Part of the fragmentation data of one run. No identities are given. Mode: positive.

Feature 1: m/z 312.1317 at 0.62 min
97.9716; 448 / 118.9867; 393 / 149.0588; 1005 / 180.0874; 10000 / 181.0903; 2328 / 258.0314; 404 / 264.0761; 393 / 293.1139; 656 / 310.1736; 404 / 312.1289; 437

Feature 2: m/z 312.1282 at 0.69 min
113.0604; 331 / 120.9875; 322 / 121.0856; 429 / 136.0754; 465 / 149.0670; 1010 / 180.0887; 10000 / 181.0871; 1082 / 215.1421; 384 / 246.0754; 331 / 246.8974; 331

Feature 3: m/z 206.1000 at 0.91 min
118.0663; 885 / 132.0814; 997 / 143.9995; 520 / 144.0834; 2120 / 145.0834; 773 / 146.0609; 3398 / 147.0652; 688 / 159.0924; 801 / 170.0594; 1180 / 188.0695; 10000

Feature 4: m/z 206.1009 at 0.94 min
117.0583; 344 / 118.0648; 905 / 132.0803; 344 / 143.0737; 359 / 144.0794; 844 / 146.0596; 2920 / 159.0904; 1033 / 170.0602; 569 / 188.0706; 10000 / 189.0754; 1274

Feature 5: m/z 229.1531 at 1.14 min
76.0215; 1022 / 86.0959; 7905 / 105.0318; 645 / 116.0693; 10000 / 147.0311; 806 / 164.9942; 699 / 170.0291; 806 / 179.0577; 887 / 181.9554; 1317 / 229.1557; 6289

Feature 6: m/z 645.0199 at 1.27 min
266.9393; 3331 / 295.1252; 3688 / 303.3118; 4640 / 360.9489; 3331 / 424.4570; 3331 / 437.9706; 4048 / 463.2187; 5475 / 587.0381; 3809 / 622.0195; 5000 / 645.0155; 10000

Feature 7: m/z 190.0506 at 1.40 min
138.0280; 1214 / 146.0566; 1156 / 149.9350; 983 / 150.0329; 1214 / 162.0576; 2369 / 163.0576; 2255 / 164.0514; 983 / 167.0659; 983 / 167.9775; 1473 / 190.0517; 10000

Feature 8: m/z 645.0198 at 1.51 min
142.9970; 4897 / 213.9320; 7347 / 276.0157; 4488 / 281.8531; 6531 / 476.8740; 4692 / 477.0814; 6122 / 509.4671; 10000 / 544.9719; 4692 / 552.1028; 5507 / 560.9332; 4488

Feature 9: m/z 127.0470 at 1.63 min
84.9596; 10000 / 85.9647; 2087 / 86.9634; 2609 / 97.9907; 1913 / 102.9691; 3827 / 114.0253; 2000 / 116.9745; 1739 / 120.9832; 2522

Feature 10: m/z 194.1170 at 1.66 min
135.0468; 2007 / 146.8394; 764 / 150.0016; 732 / 152.9534; 732 / 153.0212; 701 / 159.0149; 732 / 163.0001; 1083 / 170.0489; 1783 / 188.9985; 988 / 194.1193; 10000

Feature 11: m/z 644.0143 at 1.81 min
316.1094; 1177 / 318.8328; 1115 / 379.0583; 898 / 442.0577; 929 / 463.5105; 1053 / 514.8096; 991 / 543.8375; 929 / 583.0239; 1115 / 641.5034; 1022 / 644.0110; 10000

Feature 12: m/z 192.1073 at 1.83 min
115.0758; 1809 / 116.0825; 636 / 118.9722; 656 / 129.0340; 636 / 165.0611; 596 / 170.0456; 1034 / 175.0788; 10000 / 176.0796; 875 / 179.0581; 795 / 192.1038; 1411

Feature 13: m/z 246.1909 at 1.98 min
86.0956; 10000 / 87.0542; 954 / 132.1009; 1283 / 134.9988; 921 / 154.0238; 1316 / 188.0372; 1184 / 192.8917; 954 / 199.1811; 1677 / 209.9454; 1118 / 222.0203; 954

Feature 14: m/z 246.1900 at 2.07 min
84.0436; 490 / 84.9582; 437 / 86.0962; 10000 / 87.0988; 1276 / 120.0828; 629 / 170.0592; 402 / 183.0007; 559 / 191.0270; 699 / 197.1028; 454 / 246.1918; 454

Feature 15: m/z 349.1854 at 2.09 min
155.0670; 997 / 173.1238; 846 / 200.9377; 665 / 219.9512; 695 / 223.9294; 786 / 230.0158; 786 / 242.9283; 1329 / 260.9140; 695 / 296.1732; 906 / 349.1825; 10000

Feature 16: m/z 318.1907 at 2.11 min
143.1174; 5498 / 149.0601; 8168 / 157.0842; 9663 / 175.0932; 7502 / 178.1422; 5333 / 216.0936; 6165 / 237.1119; 6498 / 241.1034; 7502 / 259.1153; 10000 / 286.2196; 6000

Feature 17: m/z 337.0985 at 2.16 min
104.0546; 7916 / 117.0648; 7087 / 119.0135; 6874 / 129.0483; 7916 / 233.1689; 9793 / 295.9669; 8129 / 298.7622; 8129 / 298.9330; 7087 / 327.0845; 8958 / 335.2201; 10000

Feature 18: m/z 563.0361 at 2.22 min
84.0430; 671 / 290.1140; 1031 / 293.0127; 10000 / 294.0139; 2759 / 295.0120; 2974 / 311.0280; 743 / 313.0208; 1127 / 334.0421; 792 / 363.0103; 887 / 436.9890; 695

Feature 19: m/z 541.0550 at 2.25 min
116.0219; 1050 / 156.0127; 3171 / 271.0328; 10000 / 272.0352; 563 / 273.0236; 975 / 315.0179; 826 / 348.0941; 769 / 368.3015; 732 / 399.0035; 582 / 418.9875; 638

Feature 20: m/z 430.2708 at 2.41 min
173.1244; 2549 / 190.0493; 1129 / 219.0847; 968 / 229.1554; 10000 / 230.1610; 1290 / 245.7854; 1032 / 247.1235; 1677 / 396.4349; 1226 / 411.7263; 1064 / 412.2069; 1064

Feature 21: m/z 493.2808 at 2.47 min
155.1178; 1049 / 199.0276; 449 / 251.0725; 449 / 265.0862; 495 / 322.1483; 438 / 337.1271; 472 / 418.9801; 587 / 460.0111; 495 / 475.2476; 495 / 493.2773; 10000

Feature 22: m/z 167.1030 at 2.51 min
84.9593; 5259 / 97.0636; 732 / 102.9716; 2277 / 125.9857; 813 / 126.0714; 1193 / 143.9962; 1897 / 151.0103; 840 / 157.0227; 1111 / 162.0076; 922 / 167.1055; 10000

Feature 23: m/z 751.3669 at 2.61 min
138.0531; 3105 / 168.0642; 2969 / 171.1128; 725 / 186.0718; 716 / 204.0864; 4167 / 205.0879; 638 / 366.1411; 10000 / 367.1435; 1470 / 545.2914; 2051 / 670.8376; 638

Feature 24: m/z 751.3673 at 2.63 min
126.0539; 1125 / 138.0534; 3640 / 168.0653; 2998 / 186.0771; 1448 / 199.1054; 1038 / 199.1828; 1169 / 204.0864; 3684 / 366.1383; 10000 / 545.2946; 2500 / 670.3434; 1287

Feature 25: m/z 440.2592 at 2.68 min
147.0450; 3960 / 204.1029; 2544 / 206.1185; 4219 / 223.1371; 1676 / 276.1813; 1243 / 294.2154; 4885 / 295.2216; 1416 / 395.0854; 1445 / 438.2356; 1300 / 440.2554; 10000

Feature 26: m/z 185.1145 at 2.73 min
118.0402; 920 / 126.0595; 920 / 128.9484; 859 / 135.0134; 981 / 162.9979; 1166 / 163.1155; 2454 / 173.0660; 920 / 179.0047; 1320 / 181.1310; 859 / 185.1157; 10000

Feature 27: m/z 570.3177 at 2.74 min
106.0481; 1434 / 168.0638; 1639 / 202.0146; 1679 / 248.0935; 1598 / 370.8741; 1393 / 408.9314; 1434 / 443.0713; 1557 / 454.6882; 1679 / 513.4931; 1721 / 570.3229; 10000

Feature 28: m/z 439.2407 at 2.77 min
119.0506; 2740 / 147.0448; 10000 / 148.0520; 3479 / 204.1072; 5479 / 221.1294; 1913 / 229.1552; 2000 / 275.1738; 2261 / 292.2031; 6828 / 392.8921; 1783 / 439.2367; 4785

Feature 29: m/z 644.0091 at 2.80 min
131.0061; 815 / 244.1604; 786 / 308.1077; 967 / 332.9789; 906 / 337.1030; 786 / 367.4270; 1057 / 564.5150; 846 / 603.5068; 906 / 642.3782; 1329 / 644.0133; 10000

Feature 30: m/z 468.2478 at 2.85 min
177.0543; 2844 / 215.1171; 1278 / 226.1024; 1533 / 292.1937; 1342 / 322.2111; 2908 / 396.0842; 1725 / 428.2593; 1246 / 465.2715; 1278 / 466.2671; 2236 / 468.2457; 10000

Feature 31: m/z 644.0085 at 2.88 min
125.0356; 1034 / 326.4016; 944 / 389.1080; 989 / 456.7191; 742 / 470.9467; 764 / 504.9699; 764 / 548.9937; 809 / 551.7832; 854 / 562.8358; 944 / 644.0057; 10000

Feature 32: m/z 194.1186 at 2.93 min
116.9900; 833 / 127.0289; 744 / 135.0431; 4226 / 158.9968; 863 / 160.0560; 774 / 162.9990; 655 / 169.9906; 655 / 171.9621; 685 / 177.0192; 655 / 194.1194; 10000

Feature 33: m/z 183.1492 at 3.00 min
81.0680; 1068 / 97.9751; 874 / 132.0257; 939 / 139.0310; 874 / 141.0410; 1003 / 150.0492; 1003 / 156.1384; 10000 / 157.1396; 1909 / 159.9703; 2168 / 183.1517; 7183

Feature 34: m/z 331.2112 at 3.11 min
105.0316; 1569 / 127.0840; 931 / 149.0595; 1649 / 161.0020; 798 / 198.8310; 931 / 250.9711; 851 / 259.9433; 1197 / 305.0995; 905 / 329.1910; 1277 / 331.2109; 10000

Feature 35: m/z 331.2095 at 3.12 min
111.0717; 560 / 118.0904; 742 / 148.0061; 494 / 149.0565; 2009 / 224.1082; 560 / 253.1376; 527 / 263.0374; 659 / 294.9171; 560 / 329.1987; 2422 / 331.2069; 10000

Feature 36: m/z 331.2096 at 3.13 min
120.0817; 438 / 149.0582; 1331 / 201.1375; 271 / 260.9402; 324 / 265.9194; 263 / 269.1522; 245 / 295.2218; 254 / 329.1548; 377 / 329.1876; 797 / 331.2091; 10000

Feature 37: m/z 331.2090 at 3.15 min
84.9599; 275 / 149.0584; 1107 / 202.0352; 291 / 255.0538; 250 / 261.0694; 315 / 329.0064; 323 / 329.1717; 590 / 329.1956; 1026 / 329.2419; 291 / 331.2100; 10000

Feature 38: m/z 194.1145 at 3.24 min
107.0526; 539 / 120.0793; 775 / 135.0439; 2861 / 141.9649; 707 / 146.9978; 1077 / 170.0534; 808 / 170.9660; 943 / 177.0288; 673 / 194.1178; 10000

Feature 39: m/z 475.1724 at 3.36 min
186.1193; 1150 / 202.1256; 1118 / 208.0731; 1501 / 299.1405; 10000 / 300.1436; 2939 / 309.1431; 1022 / 348.9074; 1086 / 386.0033; 1406 / 443.3550; 1022 / 475.1701; 3611

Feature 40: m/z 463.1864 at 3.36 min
126.0215; 912 / 130.0668; 509 / 167.0103; 509 / 174.1370; 737 / 299.1375; 491 / 317.8636; 526 / 362.0844; 737 / 404.0685; 509 / 423.0530; 526 / 463.1860; 10000

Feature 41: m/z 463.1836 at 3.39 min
86.0954; 1019 / 177.1274; 826 / 185.1305; 1019 / 301.9017; 881 / 303.1267; 909 / 330.7687; 1295 / 414.0068; 826 / 431.5161; 826 / 434.6640; 826 / 463.1886; 10000

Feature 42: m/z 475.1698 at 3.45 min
186.0948; 930 / 212.1294; 1105 / 299.1388; 10000 / 300.1409; 1570 / 434.0836; 959 / 437.1772; 901 / 452.1974; 872 / 463.7921; 930 / 472.9062; 901 / 475.1701; 3982

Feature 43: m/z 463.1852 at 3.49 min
134.9653; 1300 / 208.0388; 1100 / 228.1711; 1200 / 233.0754; 1033 / 290.8902; 1300 / 310.9217; 1033 / 329.0776; 1133 / 427.0255; 1234 / 460.5247; 1133 / 463.1801; 10000

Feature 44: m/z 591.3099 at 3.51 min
211.1251; 1008 / 332.0431; 981 / 343.1662; 10000 / 402.0270; 1226 / 467.2397; 1307 / 529.8952; 1307 / 552.2335; 1608 / 570.2292; 1307 / 571.2435; 1880 / 591.3147; 7085

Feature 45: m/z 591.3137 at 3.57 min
164.0703; 580 / 270.1380; 566 / 343.1670; 10000 / 344.1772; 2502 / 388.0623; 537 / 428.1588; 594 / 466.2354; 594 / 589.2740; 651 / 589.3157; 891 / 591.3181; 6138

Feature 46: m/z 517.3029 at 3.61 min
126.0220; 4453 / 337.2549; 2529 / 338.2597; 1542 / 355.2644; 1818 / 462.2675; 3083 / 463.2693; 1028 / 480.2782; 10000 / 481.2766; 3110 / 482.2866; 1792 / 498.2922; 2385

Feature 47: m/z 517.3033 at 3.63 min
126.0210; 4583 / 159.1194; 859 / 337.2502; 2866 / 355.2627; 2686 / 462.2643; 2249 / 463.2746; 1331 / 480.2787; 10000 / 481.2806; 2225 / 482.2684; 883 / 498.2910; 2418

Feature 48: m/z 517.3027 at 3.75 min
126.0218; 1525 / 227.1421; 770 / 319.2430; 820 / 337.2531; 2869 / 338.2584; 969 / 462.2674; 10000 / 463.2708; 2668 / 480.2780; 3342 / 481.2851; 856 / 498.2912; 1156

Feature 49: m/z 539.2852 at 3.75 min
148.0034; 10000 / 337.2534; 1401 / 377.2471; 1832 / 395.2530; 3653 / 413.2714; 5581 / 484.2452; 4947 / 502.2560; 3356 / 503.2635; 1752 / 520.2718; 4678 / 539.2822; 5524

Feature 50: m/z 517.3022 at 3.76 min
126.0215; 1577 / 208.0648; 1121 / 227.1434; 1026 / 319.2437; 1038 / 337.2519; 2542 / 462.2675; 10000 / 463.2702; 3179 / 464.2671; 1057 / 480.2785; 2974 / 498.2908; 1050

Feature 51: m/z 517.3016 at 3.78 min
126.0216; 1527 / 199.1489; 943 / 227.1436; 1093 / 319.2434; 1315 / 337.2523; 2651 / 462.2674; 10000 / 463.2712; 2593 / 480.2786; 3511 / 481.2825; 1060 / 498.2888; 1058

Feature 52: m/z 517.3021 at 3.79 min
126.0215; 1942 / 227.1440; 1148 / 319.2427; 973 / 337.2540; 3101 / 462.2672; 10000 / 463.2700; 2898 / 464.2696; 810 / 480.2787; 3296 / 481.2807; 898 / 498.2884; 953

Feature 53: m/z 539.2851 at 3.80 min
148.0049; 10000 / 211.1491; 1363 / 395.2517; 2760 / 396.2491; 1347 / 413.2651; 3782 / 484.2497; 4462 / 485.2552; 1607 / 502.2545; 3750 / 520.2603; 3845 / 539.2818; 7612

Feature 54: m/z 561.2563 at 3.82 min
177.0571; 5454 / 253.2002; 3865 / 287.2087; 4092 / 454.5545; 3750 / 477.3922; 3977 / 489.1186; 3750 / 493.2282; 4431 / 536.0174; 4092 / 558.2520; 3977 / 561.2607; 10000

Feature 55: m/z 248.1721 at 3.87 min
109.1013; 1241 / 115.0788; 1345 / 135.1158; 1621 / 153.1261; 3828 / 180.0758; 1104 / 205.0208; 1793 / 230.1581; 1586 / 231.0986; 1310 / 231.1418; 10000 / 233.1433; 1793

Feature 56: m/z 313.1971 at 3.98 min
85.0270; 4016 / 149.0620; 10000 / 157.0944; 787 / 171.0431; 761 / 213.0075; 814 / 250.9403; 997 / 267.0048; 787 / 277.2065; 1102 / 306.9621; 1024 / 313.1967; 7793

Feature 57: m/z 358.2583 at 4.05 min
81.0694; 1216 / 95.0854; 1338 / 159.1568; 1033 / 178.0498; 942 / 317.0033; 851 / 334.6741; 1003 / 346.2000; 912 / 353.7544; 942 / 356.2491; 1671 / 358.2619; 10000

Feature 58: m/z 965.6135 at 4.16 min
337.2560; 3137 / 412.2855; 10000 / 413.2891; 3533 / 430.2958; 7422 / 431.2989; 1202 / 448.3078; 2476 / 464.2842; 1934 / 466.3165; 6294 / 467.3232; 1525 / 965.6119; 2771

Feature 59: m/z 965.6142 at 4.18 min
319.2414; 1183 / 337.2541; 3003 / 412.2825; 10000 / 413.2883; 2529 / 430.2974; 5757 / 431.3026; 1425 / 448.3044; 2273 / 464.2874; 1129 / 466.3156; 4124 / 965.6143; 3052

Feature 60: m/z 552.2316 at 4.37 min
395.2271; 1917 / 396.2291; 2357 / 413.2387; 6255 / 414.2436; 2534 / 431.2477; 1895 / 493.2008; 2489 / 511.1987; 2842 / 512.2079; 1674 / 529.2170; 10000 / 530.2227; 2445

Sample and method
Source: Homo sapiens
Mass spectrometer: impact
Preparation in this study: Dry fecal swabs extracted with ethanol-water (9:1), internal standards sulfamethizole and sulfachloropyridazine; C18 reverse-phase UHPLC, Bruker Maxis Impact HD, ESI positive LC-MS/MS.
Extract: ethanol-water (9:1)
Material: feces
Time: day 0
Clinical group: healthy
Method: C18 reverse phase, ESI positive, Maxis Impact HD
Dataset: Malawi Legume Study
Repository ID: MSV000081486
